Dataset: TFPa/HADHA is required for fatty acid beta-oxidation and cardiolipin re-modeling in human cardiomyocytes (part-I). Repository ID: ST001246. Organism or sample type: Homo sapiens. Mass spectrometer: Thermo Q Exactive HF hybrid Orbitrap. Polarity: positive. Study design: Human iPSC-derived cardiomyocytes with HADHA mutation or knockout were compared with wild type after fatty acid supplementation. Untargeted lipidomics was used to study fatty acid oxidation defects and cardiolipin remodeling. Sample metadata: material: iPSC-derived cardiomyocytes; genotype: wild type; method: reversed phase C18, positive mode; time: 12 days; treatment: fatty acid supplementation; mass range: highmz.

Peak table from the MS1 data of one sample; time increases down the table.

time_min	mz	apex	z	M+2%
10.39	1778.4800	6.8e4	-	-
10.39	1754.4742	6.7e4	-	-
10.39	1846.4844	6.6e4	1	-
10.39	1852.4064	6.3e4	-	-
10.39	1878.4286	6.2e4	1	-
10.39	1469.0183	4.9e4	1	-
10.39	1804.4887	4.7e4	1	-
10.39	1939.3855	4.5e4	1	61
10.40	1735.5692	4.7e4	-	-
10.41	1839.5438	3.3e5	-	-
10.41	1785.5766	2.6e5	1	-
10.41	1864.5571	1.6e5	1	-
10.41	1890.5752	8.2e4	1	-
10.41	1849.4934	5.5e4	-	-
10.41	1905.4456	5.4e4	1	81
10.41	1270.0183	5.2e4	-	-
10.41	1762.7254	4.1e4	-	-
10.42	1296.0354	5.3e4	1	-
10.42	1642.4516	4.8e4	1	72
10.42	1580.3563	4.4e4	1	-
10.44	1606.3719	4.4e4	1	73
10.45	1669.4727	3.9e4	-	-
10.49	1725.5006	4.9e4	-	-
10.51	1724.4976	4.0e4	-	-
10.51	1424.3902	5.0e4	-	-
10.51	1425.3919	7.2e4	1	89
10.51	1917.5960	3.7e4	-	-
10.53	1750.5133	5.5e4	1	75
10.55	1836.6070	1.5e5	-	-
10.55	1810.5918	1.3e5	1	28
10.55	1776.5295	4.6e4	1	89
10.55	1460.0587	3.7e4	-	-
10.56	1835.6040	1.2e5	-	-
10.56	1837.6105	9.7e4	1	-
10.56	1809.5886	9.4e4	-	-
10.56	1861.6184	7.9e4	1	87
10.57	1802.5458	3.7e4	1	77
10.58	1892.5894	2.8e5	1	89
10.61	1918.6057	6.4e4	1	96
10.65	1322.0546	4.1e4	1	52
10.65	1824.5588	4.6e4	1	-
10.66	1809.5882	8.4e4	1	-
10.66	1796.5351	8.0e4	1	89
10.66	1822.5497	5.1e4	-	-
10.66	1835.6031	8.1e4	1	99
10.66	1770.5189	6.3e4	1	-
10.67	1220.0028	5.4e4	1	42
10.68	1733.5556	3.8e5	1	-
10.68	1720.5065	1.7e5	1	81
10.68	1694.4895	1.6e5	1	79
10.68	1707.5451	1.2e5	1	-
10.68	1811.5975	8.6e4	-	-
10.68	1246.0170	7.5e4	1	40
10.68	1668.4684	5.1e4	1	98
10.68	1838.6146	4.5e4	1	-
10.69	1759.5696	4.2e5	1	-
10.69	1817.5556	4.2e5	-	-
10.69	1481.3280	3.7e5	-	-
10.69	1785.5850	2.2e5	1	-
10.69	1748.4568	1.1e5	1	-
10.69	1706.4719	9.0e4	-	-
10.69	1823.4780	7.5e4	-	-
10.69	1678.4478	6.2e4	1	83
10.69	1830.4190	4.9e4	-	-
10.69	1469.0188	4.5e4	1	-
10.69	1804.4046	4.5e4	1	103
10.69	1848.4989	3.7e4	1	-
10.70	1812.6049	8.3e4	-	-
10.71	1689.7656	5.6e4	-	-
10.71	1506.3405	4.1e5	1	-
10.71	1480.3253	3.5e5	-	-
10.71	1719.5233	2.1e5	-	-
10.71	1482.3311	2.0e5	1	11
10.71	1772.4540	1.8e5	1	-
10.71	1746.4522	1.2e5	-	-
10.71	1730.4827	1.1e5	1	-
10.71	1704.4641	1.1e5	1	-
10.71	1667.4921	1.1e5	-	-
10.71	1831.4247	7.0e4	1	73
10.71	1454.3103	6.2e4	1	65
10.71	1689.2278	5.0e4	-	-
10.71	1714.2353	4.8e4	-	-
10.72	1803.4939	4.0e4	-	-
10.73	1508.3468	2.4e5	1	-
10.73	1776.4652	9.9e4	1	-
10.73	1303.2091	8.8e4	-	-
10.73	1857.4423	7.7e4	-	-
10.73	1323.2454	6.9e4	-	-
10.73	1890.3804	4.0e4	-	-
10.74	1324.1881	3.7e5	-	-
10.74	1799.4826	2.5e5	-	-
10.74	1801.4823	1.4e5	-	-
10.74	1276.1924	9.4e4	1	-
10.74	1732.4908	9.0e4	-	-
10.74	1267.2018	8.3e4	1	44
10.74	1916.4023	5.1e4	1	65
10.74	1741.2458	4.9e4	-	-
10.74	1948.7774	4.6e4	-	-
10.74	1302.2053	9.4e4	-	-
10.74	1304.2137	4.8e4	-	-
